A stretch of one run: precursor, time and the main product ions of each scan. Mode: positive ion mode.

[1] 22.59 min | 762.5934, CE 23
88.9783 ... 32
184.0735 ... 75
202.0657 ... 55
301.0609 ... 41
302.9073 ... 32
338.1242 ... 34
431.0878 ... 35
517.7599 ... 33
577.5208 ... 100
620.0829 ... 34

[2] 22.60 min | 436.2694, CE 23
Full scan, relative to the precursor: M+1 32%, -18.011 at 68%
55.0092 ... 93
129.9957 ... 95
243.2320 ... 94
289.2790 ... 93
292.0388 ... 100
311.2510 ... 93

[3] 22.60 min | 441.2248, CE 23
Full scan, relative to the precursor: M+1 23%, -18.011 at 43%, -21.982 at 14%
120.0200 ... 3
122.0212 ... 3
164.9203 ... 3
179.9655 ... 3
186.9591 ... 3
187.8816 ... 3
441.2246 ... 100

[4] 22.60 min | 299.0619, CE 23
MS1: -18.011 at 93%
162.9760 ... 55
179.9644 ... 63
225.1284 ... 100

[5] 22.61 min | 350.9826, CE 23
70.8838 ... 67
71.9379 ... 78
75.0683 ... 80
85.0343 ... 80
119.0487 ... 66
230.7469 ... 87
282.9059 ... 100

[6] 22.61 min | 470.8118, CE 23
60.1934 ... 89
60.3106 ... 86
88.0154 ... 90
93.6893 ... 85
116.8067 ... 93
123.3867 ... 100
139.5955 ... 87
183.1286 ... 95
247.6074 ... 99
327.4953 ... 88

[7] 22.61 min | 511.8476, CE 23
88.0872 ... 93
156.8659 ... 99
164.9209 ... 100
198.0348 ... 96

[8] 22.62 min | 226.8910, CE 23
73.0597 ... 65
90.9766 ... 100
138.8402 ... 57
154.1721 ... 56
172.1287 ... 62
217.1100 ... 61
226.8899 ... 77

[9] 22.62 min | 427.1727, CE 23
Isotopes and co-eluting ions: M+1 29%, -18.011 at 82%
116.9293 ... 10
147.0314 ... 9
257.9613 ... 9
287.9626 ... 9
399.7072 ... 9
427.1724 ... 100

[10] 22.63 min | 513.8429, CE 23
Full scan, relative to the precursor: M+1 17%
73.9638 ... 72
131.0877 ... 73
415.4009 ... 79
500.7065 ... 100

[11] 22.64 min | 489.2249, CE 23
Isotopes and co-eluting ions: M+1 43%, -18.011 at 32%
120.0412 ... 5
134.0630 ... 6
166.9791 ... 6
179.9460 ... 5
212.0423 ... 5
250.1830 ... 6
426.0822 ... 6
489.2249 ... 100

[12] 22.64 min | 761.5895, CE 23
184.0733 ... 100
299.0624 ... 28
300.0632 ... 22
359.0302 ... 22
361.0269 ... 23
430.0898 ... 20
431.0865 ... 24
505.1071 ... 26
506.1054 ... 20
761.5919 ... 41

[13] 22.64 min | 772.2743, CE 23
184.0736 ... 100
277.9489 ... 25
487.9330 ... 28
534.1414 ... 30
714.5832 ... 27
759.2228 ... 28

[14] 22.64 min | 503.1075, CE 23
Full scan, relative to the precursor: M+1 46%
67.9964 ... 34
71.9436 ... 35
149.0449 ... 57
176.0147 ... 34
281.0509 ... 36
299.0619 ... 88
330.6918 ... 36
403.9559 ... 38
415.0360 ... 100
429.3118 ... 33

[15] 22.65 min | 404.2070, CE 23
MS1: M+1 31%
59.9246 ... 88
167.8454 ... 97
276.8702 ... 90
332.8065 ... 100

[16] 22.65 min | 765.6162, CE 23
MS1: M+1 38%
184.0733 ... 100
324.1913 ... 2
351.7894 ... 2
477.2224 ... 2
746.9508 ... 2
747.6024 ... 2
765.6147 ... 20

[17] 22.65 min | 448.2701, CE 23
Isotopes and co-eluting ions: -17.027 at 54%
66.4970 ... 86
71.2547 ... 93
82.8494 ... 91
85.6236 ... 91
93.6115 ... 84
94.4395 ... 91
112.7452 ... 83
165.2663 ... 100
434.7962 ... 90
445.8102 ... 80

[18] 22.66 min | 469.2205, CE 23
79.0901 ... 17
122.0406 ... 18
454.7054 ... 18
469.2186 ... 100

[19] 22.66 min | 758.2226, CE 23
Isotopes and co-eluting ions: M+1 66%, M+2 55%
184.0734 ... 34
221.0847 ... 17
239.0950 ... 20
281.0507 ... 29
299.0618 ... 100
355.0703 ... 49
359.0289 ... 44
415.0370 ... 43
429.0893 ... 59
503.1079 ... 59

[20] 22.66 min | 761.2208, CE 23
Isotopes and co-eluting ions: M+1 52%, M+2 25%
184.0732 ... 100
281.0523 ... 8
282.0522 ... 7
299.0623 ... 15
300.0622 ... 12
301.0598 ... 9
416.0392 ... 7
417.0337 ... 7
432.0878 ... 6
506.1053 ... 10

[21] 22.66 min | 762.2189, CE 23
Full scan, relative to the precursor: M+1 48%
80.9479 ... 14
150.0296 ... 12
164.9201 ... 11
184.0735 ... 100
577.5208 ... 39
634.3182 ... 12
648.5474 ... 10
660.7131 ... 10
671.4951 ... 11

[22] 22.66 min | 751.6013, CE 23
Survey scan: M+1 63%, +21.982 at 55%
179.9377 ... 19
184.0727 ... 100
191.9013 ... 19
423.8785 ... 20
560.8474 ... 18
648.3881 ... 21
674.3821 ... 21

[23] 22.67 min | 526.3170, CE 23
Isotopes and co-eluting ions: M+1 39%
199.9920 ... 67
202.0658 ... 100
374.0834 ... 69
383.1330 ... 62

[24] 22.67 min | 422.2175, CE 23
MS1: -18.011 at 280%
69.8875 ... 34
76.9595 ... 33
96.0235 ... 31
108.0050 ... 34
189.2407 ... 42
214.9300 ... 33
363.7899 ... 100
381.8001 ... 63

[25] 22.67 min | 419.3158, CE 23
53.9802 ... 91
54.0466 ... 75
79.9780 ... 80
110.9109 ... 89
228.8486 ... 92
411.4562 ... 100

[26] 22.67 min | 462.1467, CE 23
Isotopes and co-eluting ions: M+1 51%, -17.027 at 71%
60.9381 ... 96
76.9214 ... 78
94.0491 ... 86
144.9859 ... 74
217.8436 ... 91
382.8700 ... 100

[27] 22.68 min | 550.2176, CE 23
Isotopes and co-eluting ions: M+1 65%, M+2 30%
74.5701 ... 100
76.0667 ... 80
84.3936 ... 74
122.7907 ... 89
124.1520 ... 73
169.2646 ... 91
211.7076 ... 77
327.5080 ... 83
340.3333 ... 77

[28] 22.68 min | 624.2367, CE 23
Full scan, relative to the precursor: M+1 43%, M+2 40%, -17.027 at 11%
70.8896 ... 45
70.9940 ... 45
99.8881 ... 57
113.1353 ... 50
145.1064 ... 52
164.9206 ... 63
202.0889 ... 100
239.0948 ... 64
354.8761 ... 47

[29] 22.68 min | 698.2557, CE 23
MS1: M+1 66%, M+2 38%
96.0428 ... 52
105.9356 ... 64
177.8847 ... 50
237.1359 ... 53
293.7086 ... 55
340.0577 ... 51
369.1227 ... 100

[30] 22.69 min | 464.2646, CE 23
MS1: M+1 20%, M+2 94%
85.8974 ... 76
106.8809 ... 83
186.1646 ... 100
309.3444 ... 77
400.4420 ... 80

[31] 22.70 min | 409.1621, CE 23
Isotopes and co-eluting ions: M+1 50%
61.0003 ... 9
186.1128 ... 8
308.8083 ... 27
318.7921 ... 100
326.8180 ... 9
336.8041 ... 50
363.7891 ... 10
381.8009 ... 12
409.1620 ... 41

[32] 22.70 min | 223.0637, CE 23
52.8371 ... 19
58.6700 ... 23
77.8482 ... 21
85.1883 ... 22
94.3454 ... 22
113.1478 ... 19
144.4009 ... 19
167.6229 ... 19
185.6309 ... 19
223.0635 ... 100

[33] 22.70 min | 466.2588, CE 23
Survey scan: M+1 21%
78.8997 ... 96
273.1917 ... 100
280.7520 ... 87
300.9348 ... 86
314.6672 ... 92
347.7563 ... 95
350.2986 ... 93

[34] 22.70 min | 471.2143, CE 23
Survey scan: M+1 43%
108.9541 ... 27
156.9491 ... 33
195.0670 ... 29
285.8987 ... 31
357.1064 ... 28
390.0538 ... 33
471.2149 ... 100

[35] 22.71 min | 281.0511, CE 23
54.0461 ... 46
75.9971 ... 46
93.0465 ... 48
111.0821 ... 44
120.1085 ... 49
126.9177 ... 58
174.1538 ... 48
281.0510 ... 100

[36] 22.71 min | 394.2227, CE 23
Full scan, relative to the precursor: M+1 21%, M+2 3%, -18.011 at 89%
73.8891 ... 96
84.8911 ... 100
237.1972 ... 91

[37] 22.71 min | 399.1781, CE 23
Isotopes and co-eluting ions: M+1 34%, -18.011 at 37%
63.8249 ... 2
69.8923 ... 1
73.4414 ... 2
73.6725 ... 2
89.4228 ... 2
107.8206 ... 2
263.7609 ... 2
399.1775 ... 100

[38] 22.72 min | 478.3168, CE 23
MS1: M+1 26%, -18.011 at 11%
74.9523 ... 84
155.0349 ... 84
200.0643 ... 100
292.8999 ... 100
308.3587 ... 94
351.0999 ... 80

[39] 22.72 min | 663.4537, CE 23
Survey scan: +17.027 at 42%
130.1390 ... 32
212.1571 ... 30
214.1916 ... 29
226.2527 ... 27
400.1765 ... 31
495.2640 ... 46
551.3292 ... 81
590.8679 ... 36
607.3905 ... 100
663.4592 ... 56

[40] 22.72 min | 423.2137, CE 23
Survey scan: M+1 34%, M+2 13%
69.9964 ... 7
109.0337 ... 6
149.9058 ... 6
158.8171 ... 7
207.2087 ... 6
238.2164 ... 6
245.7559 ... 6
335.6656 ... 5
377.9502 ... 6
423.2140 ... 100

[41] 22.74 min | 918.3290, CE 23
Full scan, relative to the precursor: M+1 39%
184.7939 ... 92
265.8035 ... 98
373.0388 ... 91
388.9684 ... 98
448.1422 ... 100
607.9781 ... 99

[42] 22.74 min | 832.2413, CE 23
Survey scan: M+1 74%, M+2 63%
149.0446 ... 6
221.0846 ... 17
239.0948 ... 14
281.0513 ... 11
299.0618 ... 25
355.0700 ... 100
359.0308 ... 11
415.0381 ... 7
429.0899 ... 15
503.1078 ... 13

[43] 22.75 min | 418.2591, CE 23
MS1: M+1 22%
94.9741 ... 97
110.1344 ... 92
117.8844 ... 94
120.0673 ... 90
137.9196 ... 84
155.8952 ... 100
229.8376 ... 99

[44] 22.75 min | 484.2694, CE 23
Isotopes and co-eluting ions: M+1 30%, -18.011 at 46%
71.8959 ... 33
72.1018 ... 35
74.0020 ... 25
115.8765 ... 26
237.2444 ... 36
384.7237 ... 31
447.8854 ... 27
484.2756 ... 100

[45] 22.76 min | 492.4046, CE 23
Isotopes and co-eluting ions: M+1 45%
53.9284 ... 58
58.0736 ... 64
126.9697 ... 61
202.0888 ... 100
254.0046 ... 60
269.8218 ... 71
449.4646 ... 66

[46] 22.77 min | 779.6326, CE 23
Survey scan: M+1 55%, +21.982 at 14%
88.9778 ... 12
167.8678 ... 12
184.0732 ... 100
238.2421 ... 12
779.6320 ... 27

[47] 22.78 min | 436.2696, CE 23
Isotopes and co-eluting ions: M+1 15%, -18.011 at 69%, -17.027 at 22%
82.8764 ... 89
133.9666 ... 92
182.1311 ... 100
215.8523 ... 86
248.8833 ... 94
269.3277 ... 93
269.9923 ... 95
332.6812 ... 97

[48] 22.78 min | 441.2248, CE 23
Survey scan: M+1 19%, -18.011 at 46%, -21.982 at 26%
57.9119 ... 3
66.0758 ... 3
122.0035 ... 3
164.9801 ... 3
178.1978 ... 3
180.8003 ... 3
441.2246 ... 100

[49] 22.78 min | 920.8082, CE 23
184.2331 ... 92
254.3043 ... 72
324.3233 ... 82
399.2743 ... 78
762.7583 ... 100

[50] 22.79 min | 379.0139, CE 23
60.0532 ... 51
116.1107 ... 53
139.0559 ... 52
156.8504 ... 60
194.8915 ... 53
202.0657 ... 100
253.9788 ... 51
305.8495 ... 53
313.9239 ... 54
376.0775 ... 53

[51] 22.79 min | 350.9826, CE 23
90.0762 ... 100
94.0150 ... 91
100.7836 ... 97
128.3673 ... 84
142.5559 ... 86
151.7903 ... 86
343.8875 ... 93

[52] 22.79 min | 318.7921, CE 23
194.9295 ... 95
212.9217 ... 100
213.1194 ... 95
220.9873 ... 93
225.0236 ... 98
234.0959 ... 99

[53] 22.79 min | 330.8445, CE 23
61.9606 ... 85
155.8695 ... 100
186.2049 ... 84

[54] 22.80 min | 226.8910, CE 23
53.2443 ... 89
66.6964 ... 73
81.3559 ... 90
86.7317 ... 87
162.9597 ... 100

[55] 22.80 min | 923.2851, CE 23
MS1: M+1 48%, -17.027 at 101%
237.9209 ... 5
242.0811 ... 5
248.1728 ... 5
437.7595 ... 5
490.9620 ... 5
511.6529 ... 6
568.3823 ... 6
765.1327 ... 5
856.4861 ... 5
923.2832 ... 100

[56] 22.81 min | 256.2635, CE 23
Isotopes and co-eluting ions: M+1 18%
202.0656 ... 1
256.2635 ... 100

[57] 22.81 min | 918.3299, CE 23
202.0658 ... 80
210.8433 ... 61
221.2359 ... 46
252.0556 ... 47
325.1134 ... 100
325.3258 ... 51
437.0137 ... 45
543.5107 ... 59
635.9774 ... 55
854.5193 ... 49

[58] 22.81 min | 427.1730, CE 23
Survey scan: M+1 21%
51.9866 ... 10
83.9313 ... 11
92.0388 ... 12
100.9520 ... 11
103.9282 ... 11
163.9023 ... 10
300.9606 ... 10
316.1304 ... 10
345.7793 ... 10
427.1725 ... 100

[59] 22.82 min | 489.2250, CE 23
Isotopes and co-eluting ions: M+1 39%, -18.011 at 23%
59.0677 ... 5
93.0480 ... 5
120.8676 ... 6
137.0394 ... 6
153.8736 ... 6
211.1111 ... 5
489.2247 ... 100

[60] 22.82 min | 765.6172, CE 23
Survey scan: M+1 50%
184.0730 ... 100
185.0759 ... 18
240.2176 ... 16
247.1484 ... 18
257.1020 ... 19
582.5510 ... 56
648.3099 ... 20
744.4918 ... 21

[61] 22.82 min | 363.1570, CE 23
79.9785 ... 15
117.9599 ... 17
186.9332 ... 16
186.9437 ... 16
191.0775 ... 16
233.0545 ... 26
244.2139 ... 17
278.8990 ... 17
294.8785 ... 28
363.1558 ... 100

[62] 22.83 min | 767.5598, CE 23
80.9478 ... 17
128.1641 ... 15
165.9602 ... 17
184.0731 ... 100
277.9463 ... 16
318.0837 ... 17
558.2738 ... 22
582.5520 ... 40
753.7301 ... 21

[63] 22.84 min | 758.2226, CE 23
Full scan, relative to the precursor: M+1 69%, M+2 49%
184.0736 ... 14
221.0847 ... 14
239.0952 ... 17
281.0514 ... 32
299.0617 ... 100
355.0704 ... 48
359.0282 ... 41
415.0372 ... 43
429.0891 ... 68
503.1071 ... 56

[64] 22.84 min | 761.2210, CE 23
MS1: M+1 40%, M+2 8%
184.0733 ... 100
272.8504 ... 9
299.0621 ... 22
300.0624 ... 12
301.0591 ... 11
417.0342 ... 11
431.0871 ... 13
432.0897 ... 11
505.1070 ... 9
506.1029 ... 13

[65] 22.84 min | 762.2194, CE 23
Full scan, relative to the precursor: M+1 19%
118.1450 ... 40
184.0738 ... 100
241.2000 ... 39
261.9878 ... 38
299.0641 ... 36
301.0591 ... 39
365.0818 ... 48
412.8311 ... 38
431.0860 ... 41
577.5203 ... 48

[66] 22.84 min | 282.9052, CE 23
65.9276 ... 86
96.8685 ... 93
151.0709 ... 95
156.9307 ... 92
239.9963 ... 100
269.1904 ... 97

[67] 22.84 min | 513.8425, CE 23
55.0761 ... 58
202.0657 ... 100
234.0567 ... 71
267.7538 ... 59
348.8470 ... 67
427.2168 ... 62

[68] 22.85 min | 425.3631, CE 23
115.0466 ... 44
139.9277 ... 43
178.1496 ... 44
253.7521 ... 40
425.3622 ... 100

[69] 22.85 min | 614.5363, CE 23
77.9255 ... 96
79.9724 ... 79
102.9049 ... 100
123.0280 ... 90
124.1628 ... 77
126.0131 ... 76
129.0115 ... 78
181.1476 ... 89
233.8897 ... 75
362.4318 ... 93

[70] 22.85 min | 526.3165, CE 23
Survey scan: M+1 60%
86.9054 ... 98
90.0305 ... 100
103.9290 ... 93
385.2614 ... 91

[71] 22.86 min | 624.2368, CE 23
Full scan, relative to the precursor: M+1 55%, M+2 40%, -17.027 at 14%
73.9034 ... 74
168.0889 ... 69
317.9414 ... 100
345.8300 ... 80
395.1696 ... 76

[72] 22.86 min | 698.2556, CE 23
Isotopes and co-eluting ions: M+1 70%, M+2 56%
81.1127 ... 37
88.9782 ... 54
221.0843 ... 77
239.0956 ... 55
295.1036 ... 100
334.9105 ... 34
335.0026 ... 37
361.0528 ... 34
375.1870 ... 39
495.2806 ... 35

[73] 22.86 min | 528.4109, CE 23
109.0498 ... 83
128.1041 ... 78
132.1540 ... 80
212.1189 ... 94
361.4182 ... 93
434.7372 ... 100

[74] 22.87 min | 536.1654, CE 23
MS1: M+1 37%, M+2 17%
57.8997 ... 21
77.9342 ... 21
281.0507 ... 28
299.0610 ... 100
503.1089 ... 24

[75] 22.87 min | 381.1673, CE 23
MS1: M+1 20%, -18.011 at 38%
99.8784 ... 5
232.2856 ... 4
312.7162 ... 4
326.2997 ... 5
330.7251 ... 5
381.1672 ... 100

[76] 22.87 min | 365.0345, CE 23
55.9948 ... 69
58.5481 ... 69
59.4824 ... 100
70.6187 ... 69
95.1864 ... 79
115.6815 ... 75
148.1063 ... 72
167.6530 ... 71
168.7394 ... 73
317.8063 ... 71

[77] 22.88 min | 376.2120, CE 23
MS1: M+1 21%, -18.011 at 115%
51.0674 ... 87
207.0670 ... 80
291.7814 ... 84
298.8926 ... 94
372.8636 ... 100

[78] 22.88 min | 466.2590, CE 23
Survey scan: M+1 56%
71.9188 ... 55
98.0192 ... 53
202.0657 ... 100
219.9421 ... 60
375.3530 ... 56

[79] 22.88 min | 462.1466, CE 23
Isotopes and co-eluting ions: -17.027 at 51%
70.6224 ... 76
70.6936 ... 68
96.5004 ... 68
99.8851 ... 76
110.4065 ... 90
135.7128 ... 77
182.2340 ... 100
260.5779 ... 83

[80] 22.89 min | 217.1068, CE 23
54.0100 ... 25
155.0703 ... 47
191.9243 ... 25
217.1060 ... 100

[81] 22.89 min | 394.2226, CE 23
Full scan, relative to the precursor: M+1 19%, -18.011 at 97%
55.0011 ... 100
70.0265 ... 98
70.0900 ... 98
139.0419 ... 96
206.8865 ... 97
304.0202 ... 92

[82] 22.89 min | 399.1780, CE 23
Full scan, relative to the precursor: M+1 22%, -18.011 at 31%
50.8326 ... 2
59.8211 ... 2
64.5539 ... 2
79.2712 ... 2
84.7398 ... 2
89.3887 ... 2
129.8083 ... 2
195.6338 ... 2
211.5717 ... 2
399.1776 ... 100

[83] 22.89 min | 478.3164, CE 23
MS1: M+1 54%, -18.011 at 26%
51.4108 ... 91
58.4525 ... 98
77.4836 ... 91
113.8074 ... 100
129.2880 ... 98
242.7467 ... 98
345.2433 ... 95
391.1516 ... 96

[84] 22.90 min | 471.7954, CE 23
94.0234 ... 78
147.0920 ... 81
166.1650 ... 86
183.9902 ... 81
189.2357 ... 83
286.1380 ... 100
308.6920 ... 86
349.9990 ... 88
352.2021 ... 78
373.8845 ... 82

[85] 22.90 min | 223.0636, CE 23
143.1846 ... 14
143.9982 ... 14
167.0619 ... 15
214.0320 ... 17
223.0638 ... 100

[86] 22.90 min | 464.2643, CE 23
58.9436 ... 75
62.0635 ... 100
62.0662 ... 70
108.1476 ... 77
178.7939 ... 84
188.1847 ... 88
222.0639 ... 86
316.1030 ... 81

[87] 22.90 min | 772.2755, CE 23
80.9480 ... 29
97.1176 ... 22
184.0736 ... 100
221.0836 ... 23
225.0433 ... 27
239.0956 ... 28
312.1541 ... 25
538.9837 ... 24

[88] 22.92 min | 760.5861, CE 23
184.0732 ... 100
281.0514 ... 34
299.0620 ... 100
300.0615 ... 54
301.0601 ... 45
357.0681 ... 33
429.0895 ... 29
430.0904 ... 31
431.0851 ... 54
505.1055 ... 48

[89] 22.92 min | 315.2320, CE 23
50.9894 ... 88
160.0005 ... 100
193.9965 ... 70
221.7823 ... 72

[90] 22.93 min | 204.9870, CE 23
45.9777 ... 17
65.0513 ... 16
66.0011 ... 15
74.9598 ... 15
114.8812 ... 16
115.9064 ... 16
140.0352 ... 15
204.9869 ... 100

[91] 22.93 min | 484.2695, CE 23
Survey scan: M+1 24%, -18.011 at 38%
120.0894 ... 60
169.2031 ... 61
175.0643 ... 65
216.8780 ... 62
484.2736 ... 100

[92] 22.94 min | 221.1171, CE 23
90.9767 ... 17
114.9021 ... 8
171.1767 ... 6
218.9036 ... 6
221.1171 ... 100

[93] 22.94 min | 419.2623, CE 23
50.9610 ... 82
131.0838 ... 100
162.0288 ... 95
190.8818 ... 99

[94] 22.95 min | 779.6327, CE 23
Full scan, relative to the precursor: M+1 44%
184.0732 ... 100
239.2108 ... 14
286.0168 ... 18
396.7684 ... 14
629.5893 ... 16
779.6340 ... 25

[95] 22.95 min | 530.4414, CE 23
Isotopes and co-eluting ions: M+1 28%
164.7927 ... 93
196.1194 ... 86
232.8115 ... 100
290.8176 ... 91
416.1899 ... 83

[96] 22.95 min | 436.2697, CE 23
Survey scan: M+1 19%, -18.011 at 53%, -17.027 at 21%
50.9866 ... 46
161.9322 ... 50
184.0227 ... 48
202.0657 ... 100
409.4576 ... 48

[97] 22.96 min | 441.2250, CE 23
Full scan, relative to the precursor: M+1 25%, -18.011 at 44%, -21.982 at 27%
151.0684 ... 3
192.9077 ... 3
210.0473 ... 3
211.8183 ... 3
358.0536 ... 3
428.3912 ... 3
441.2243 ... 100

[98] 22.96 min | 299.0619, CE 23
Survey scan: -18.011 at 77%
124.0869 ... 73
169.0871 ... 64
171.8984 ... 60
224.0416 ... 65
263.8504 ... 68
299.0617 ... 100

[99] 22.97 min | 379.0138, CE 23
81.9507 ... 100
109.0128 ... 82
334.0367 ... 99
354.9691 ... 98

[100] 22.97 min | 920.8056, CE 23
325.1123 ... 100
331.8391 ... 80
430.3557 ... 83
703.8753 ... 93

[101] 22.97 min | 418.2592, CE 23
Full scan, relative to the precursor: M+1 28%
88.9781 ... 93
90.9768 ... 80
107.9607 ... 77
174.0131 ... 100
177.1863 ... 90
229.8641 ... 95
315.3385 ... 89

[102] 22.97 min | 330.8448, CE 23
51.5834 ... 78
58.4356 ... 80
103.4325 ... 75
109.8209 ... 74
156.3649 ... 80
203.0707 ... 76
214.8955 ... 95
219.0007 ... 100
278.5321 ... 92

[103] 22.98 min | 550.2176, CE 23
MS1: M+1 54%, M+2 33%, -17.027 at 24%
78.9372 ... 52
147.1939 ... 58
152.1609 ... 57
154.9831 ... 48
202.0889 ... 100
495.9261 ... 62
518.0686 ... 63

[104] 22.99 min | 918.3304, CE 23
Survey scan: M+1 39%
151.7537 ... 100
201.6692 ... 94
214.5425 ... 80
272.9972 ... 88

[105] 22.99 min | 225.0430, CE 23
61.9467 ... 32
135.9946 ... 36
140.9306 ... 36
191.1056 ... 30
225.0433 ... 100

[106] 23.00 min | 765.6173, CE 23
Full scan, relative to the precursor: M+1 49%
107.9668 ... 16
184.0729 ... 100
190.0997 ... 16
268.8261 ... 16
270.8835 ... 17
331.4068 ... 16
414.1533 ... 17
487.8408 ... 16
546.5868 ... 16
566.4830 ... 18

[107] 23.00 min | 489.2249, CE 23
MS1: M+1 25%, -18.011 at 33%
125.0836 ... 7
138.9453 ... 6
138.9527 ... 7
152.1655 ... 7
184.1169 ... 7
273.3067 ... 6
321.9005 ... 6
357.3470 ... 7
450.8976 ... 7
489.2256 ... 100

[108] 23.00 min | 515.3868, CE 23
61.9182 ... 81
110.0633 ... 96
254.0049 ... 79
456.0761 ... 92
515.3859 ... 100

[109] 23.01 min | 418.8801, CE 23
50.0632 ... 85
55.0388 ... 87
62.0468 ... 85
62.9864 ... 92
66.0215 ... 100
77.0779 ... 82
96.0406 ... 81
278.2495 ... 90

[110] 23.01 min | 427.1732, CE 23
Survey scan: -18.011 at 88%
228.0630 ... 12
228.1298 ... 17
245.1349 ... 13
427.1713 ... 100

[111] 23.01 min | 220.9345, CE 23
80.9960 ... 22
90.9766 ... 100
100.1061 ... 19
102.9684 ... 21
174.0659 ... 22
207.0205 ... 23

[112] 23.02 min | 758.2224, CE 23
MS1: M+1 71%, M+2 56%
221.0848 ... 14
225.0429 ... 11
239.0954 ... 18
281.0510 ... 42
299.0616 ... 100
355.0698 ... 43
359.0282 ... 40
415.0371 ... 47
429.0887 ... 63
503.1075 ... 72

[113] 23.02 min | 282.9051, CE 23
50.2797 ... 85
50.7526 ... 91
53.8721 ... 90
56.3591 ... 86
104.4371 ... 98
125.1767 ... 87
161.0270 ... 82
161.5534 ... 100
174.4917 ... 96
238.3527 ... 99

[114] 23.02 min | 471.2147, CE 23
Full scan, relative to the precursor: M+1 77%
57.9445 ... 23
69.0152 ... 25
242.9910 ... 24
299.7882 ... 25
349.6891 ... 25
358.8670 ... 23
363.0255 ... 26
471.2148 ... 100

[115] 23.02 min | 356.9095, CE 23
53.9883 ... 97
73.0469 ... 100
331.8333 ... 80

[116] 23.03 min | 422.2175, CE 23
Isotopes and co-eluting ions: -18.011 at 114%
86.9384 ... 100
144.1042 ... 83
168.9956 ... 94
186.8318 ... 97
240.1882 ... 88
297.1317 ... 91

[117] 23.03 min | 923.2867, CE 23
400.8026 ... 9
598.5479 ... 10
665.7991 ... 9
923.2848 ... 100

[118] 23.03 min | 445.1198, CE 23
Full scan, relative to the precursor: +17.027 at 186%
50.6527 ... 28
64.1171 ... 31
65.7962 ... 32
67.6046 ... 36
101.0620 ... 33
147.2566 ... 32
188.9375 ... 30
359.0284 ... 100

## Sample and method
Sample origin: Homo sapiens
Acquired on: Thermo Orbitrap Exploris 240
Study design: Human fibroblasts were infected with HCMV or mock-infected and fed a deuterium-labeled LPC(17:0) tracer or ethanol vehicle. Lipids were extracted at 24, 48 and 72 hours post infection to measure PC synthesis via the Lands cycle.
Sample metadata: strain: HFF-hTERT fibroblasts; material: cultured fibroblast cells; time: 72 hours post infection; treatment: HCMV infection (TB40/E-GFP)
Study: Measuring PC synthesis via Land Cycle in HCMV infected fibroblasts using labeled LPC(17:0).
